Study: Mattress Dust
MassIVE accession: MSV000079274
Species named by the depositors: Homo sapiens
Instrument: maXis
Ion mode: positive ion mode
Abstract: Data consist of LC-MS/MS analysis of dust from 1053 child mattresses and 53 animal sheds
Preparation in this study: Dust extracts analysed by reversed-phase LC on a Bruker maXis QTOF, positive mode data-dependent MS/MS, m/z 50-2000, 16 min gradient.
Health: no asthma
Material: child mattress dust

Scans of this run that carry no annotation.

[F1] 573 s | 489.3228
- 489.320 (100),
- 487.366 (3),
- 487.310 (3),
- 486.809 (4),
- 486.313 (4),
- 481.258 (3),
- 333.189 (3),
- 177.113 (6),
- 166.086 (3),
- 144.077 (6)

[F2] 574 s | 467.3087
- 467.309 (100),
- 464.303 (4),
- 437.228 (4),
- 377.220 (4),
- 289.165 (3),
- 255.236 (6),
- 177.111 (5),
- 171.140 (3),
- 144.073 (3)

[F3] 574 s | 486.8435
- 333.190 (59),
- 177.111 (56),
- 166.091 (74),
- 133.086 (100)

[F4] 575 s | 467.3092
- 467.309 (100),
- 465.315 (3),
- 464.300 (4),
- 377.208 (4),
- 283.259 (4),
- 166.090 (3),
- 144.076 (3),
- 143.104 (5),
- 133.088 (4)

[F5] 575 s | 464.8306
- 377.207 (90),
- 333.193 (81),
- 177.112 (80),
- 144.075 (100)

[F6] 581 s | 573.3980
- 573.396 (100),
- 513.381 (2),
- 311.289 (2)

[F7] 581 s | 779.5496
- 779.549 (100)

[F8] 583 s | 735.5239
- 735.521 (100),
- 133.083 (1)

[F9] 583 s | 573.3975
- 573.394 (100),
- 571.391 (4)

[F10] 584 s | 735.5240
- 735.524 (100)

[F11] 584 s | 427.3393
- 427.339 (100),
- 376.242 (1),
- 369.342 (2),
- 341.336 (2),
- 340.329 (13),
- 339.326 (55),
- 97.101 (1)

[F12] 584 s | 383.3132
- 383.313 (100),
- 368.386 (20),
- 350.375 (4),
- 338.378 (11)

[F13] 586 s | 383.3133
- 383.312 (100),
- 368.388 (43),
- 350.376 (14),
- 338.378 (16),
- 324.355 (3),
- 115.082 (4),
- 109.102 (3)

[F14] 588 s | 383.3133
- 383.311 (100),
- 368.387 (77),
- 350.375 (25),
- 338.376 (33),
- 324.360 (12)

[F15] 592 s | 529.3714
- 529.371 (100),
- 472.372 (5),
- 471.362 (15)

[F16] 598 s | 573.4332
- 573.432 (100),
- 572.401 (4)

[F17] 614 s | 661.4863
- 661.485 (100),
- 177.114 (1)

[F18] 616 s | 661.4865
- 661.486 (100)

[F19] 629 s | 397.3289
- 397.328 (100),
- 382.402 (5),
- 311.292 (5)

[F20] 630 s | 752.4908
- 752.488 (100),
- 177.112 (5),
- 144.075 (8),
- 133.085 (11)

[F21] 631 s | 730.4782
- 730.474 (100),
- 333.183 (4),
- 188.097 (3),
- 177.109 (7),
- 166.090 (4)

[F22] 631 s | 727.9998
- 377.215 (57),
- 333.189 (77),
- 177.110 (99),
- 166.087 (70),
- 144.078 (58),
- 133.085 (100)

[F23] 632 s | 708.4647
- 708.463 (100),
- 177.110 (2),
- 166.088 (5),
- 144.077 (4),
- 133.086 (7)

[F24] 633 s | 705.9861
- 421.238 (38),
- 377.210 (54),
- 221.140 (100),
- 188.100 (68),
- 177.111 (84),
- 166.090 (94),
- 144.075 (72),
- 133.086 (70)

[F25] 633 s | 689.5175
- 689.514 (60),
- 687.951 (19),
- 687.448 (41),
- 686.950 (68),
- 686.449 (100)

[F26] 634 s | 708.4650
- 708.461 (100),
- 166.091 (5),
- 144.076 (4),
- 133.086 (4)

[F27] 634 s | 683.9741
- 657.354 (33),
- 557.411 (31),
- 421.244 (56),
- 377.213 (51),
- 334.178 (38),
- 333.188 (61),
- 265.163 (43),
- 221.137 (89),
- 188.100 (33),
- 177.113 (70),
- 166.087 (90),
- 144.077 (100),
- 133.088 (94)

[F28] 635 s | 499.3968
- 499.395 (100),
- 311.295 (5)

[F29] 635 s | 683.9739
- 421.240 (30),
- 377.218 (54),
- 221.136 (39),
- 177.111 (80),
- 166.088 (44),
- 144.077 (83),
- 133.085 (100)

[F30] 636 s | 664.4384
- 664.434 (100),
- 513.372 (3),
- 421.245 (4),
- 333.188 (3),
- 221.137 (4),
- 188.097 (2),
- 178.115 (2),
- 177.112 (2),
- 166.089 (5),
- 144.075 (3),
- 133.085 (7)

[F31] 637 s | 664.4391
- 664.436 (100),
- 657.365 (2),
- 421.237 (3),
- 377.213 (2),
- 254.136 (2),
- 188.103 (4),
- 177.112 (3),
- 166.086 (2),
- 144.076 (3),
- 133.084 (2)

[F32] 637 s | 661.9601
- 659.462 (86),
- 457.306 (28),
- 378.222 (36),
- 377.210 (42),
- 177.109 (51),
- 166.089 (63),
- 144.076 (100),
- 133.086 (79)

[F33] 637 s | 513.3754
- 513.374 (100),
- 511.394 (14),
- 283.263 (4)

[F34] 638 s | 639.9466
- 499.361 (21),
- 455.333 (20),
- 421.239 (32),
- 377.207 (40),
- 333.182 (39),
- 265.166 (28),
- 221.137 (32),
- 210.111 (32),
- 177.111 (88),
- 166.087 (59),
- 144.076 (100),
- 133.085 (80)

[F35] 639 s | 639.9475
- 485.345 (27),
- 457.315 (22),
- 422.240 (20),
- 421.236 (41),
- 420.228 (22),
- 378.215 (24),
- 377.216 (34),
- 333.186 (34),
- 289.157 (25),
- 265.156 (24),
- 221.139 (46),
- 210.115 (19),
- 188.102 (34),
- 177.113 (86),
- 166.090 (65),
- 144.075 (85),
- 133.087 (100)

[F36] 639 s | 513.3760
- 513.373 (100),
- 511.391 (13)

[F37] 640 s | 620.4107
- 620.409 (100),
- 617.452 (2),
- 471.325 (2),
- 401.287 (2),
- 210.115 (4),
- 177.111 (4),
- 166.087 (4),
- 144.076 (7),
- 133.085 (2)

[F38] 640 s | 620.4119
- 620.410 (100),
- 617.445 (2),
- 613.338 (1),
- 421.243 (2),
- 377.213 (2),
- 333.187 (3),
- 221.141 (2),
- 177.113 (4),
- 166.092 (4),
- 144.076 (4),
- 133.085 (5)

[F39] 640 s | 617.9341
- 615.443 (100),
- 557.403 (14),
- 463.245 (17),
- 457.313 (14),
- 421.246 (21),
- 419.220 (13),
- 401.284 (11),
- 377.214 (26),
- 375.193 (11),
- 333.183 (22),
- 265.162 (22),
- 232.125 (13),
- 221.138 (11),
- 210.115 (18),
- 188.097 (12),
- 177.112 (47),
- 166.088 (50),
- 155.097 (12),
- 144.076 (37),
- 133.086 (47),
- 124.080 (12)

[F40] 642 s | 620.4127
- 620.409 (100),
- 613.334 (2),
- 377.214 (4),
- 221.138 (3),
- 177.109 (5),
- 166.093 (3),
- 144.075 (8),
- 133.086 (3)
